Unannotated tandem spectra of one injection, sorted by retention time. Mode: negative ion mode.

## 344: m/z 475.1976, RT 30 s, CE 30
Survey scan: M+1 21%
73.672:63 87.488:63 105.462:57 116.791:55 135.044:100 142.453:58 152.619:60 158.319:60 161.624:64 311.811:65 441.869:68

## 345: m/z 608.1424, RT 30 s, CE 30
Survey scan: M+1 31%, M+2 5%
112.104:2 134.006:3 165.978:100 290.135:2 588.278:2

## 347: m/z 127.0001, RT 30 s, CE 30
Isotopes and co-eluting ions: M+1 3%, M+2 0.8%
78.139:99 82.785:87 92.125:100

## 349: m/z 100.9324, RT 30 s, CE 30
70.520:2 79.421:2 100.932:100

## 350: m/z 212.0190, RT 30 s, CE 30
92.049:28 134.027:6 136.043:21 141.000:28 146.097:45 148.112:100 156.011:23

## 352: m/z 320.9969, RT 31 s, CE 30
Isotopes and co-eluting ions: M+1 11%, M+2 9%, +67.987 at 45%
141.016:100 195.139:9 218.754:4 293.340:4

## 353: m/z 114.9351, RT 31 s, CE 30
92.613:1 114.935:100

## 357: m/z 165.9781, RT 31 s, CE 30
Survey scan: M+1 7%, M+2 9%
134.006:5 138.055:1 165.978:100

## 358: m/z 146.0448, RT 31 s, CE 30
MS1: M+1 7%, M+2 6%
102.055:100 119.024:3 128.034:44 137.907:2 146.045:28

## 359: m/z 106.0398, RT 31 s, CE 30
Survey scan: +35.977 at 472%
73.480:3 106.040:100

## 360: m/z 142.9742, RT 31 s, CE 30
116.024:100 141.058:57

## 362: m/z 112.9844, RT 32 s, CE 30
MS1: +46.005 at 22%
75.054:100 76.102:75 90.997:81 96.876:80 105.883:63 109.067:84 111.040:79

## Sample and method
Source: Homo sapiens
MS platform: Thermo Q Exactive HF hybrid Orbitrap
Preparation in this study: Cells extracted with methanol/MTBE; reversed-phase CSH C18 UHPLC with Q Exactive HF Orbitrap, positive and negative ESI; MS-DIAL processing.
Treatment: fatty acid supplementation
Genotype: HADHA mutant
Method: reversed phase C18, negative mode
Material: iPSC-derived cardiomyocytes
Time: 12 days
Mass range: lowmz
Project: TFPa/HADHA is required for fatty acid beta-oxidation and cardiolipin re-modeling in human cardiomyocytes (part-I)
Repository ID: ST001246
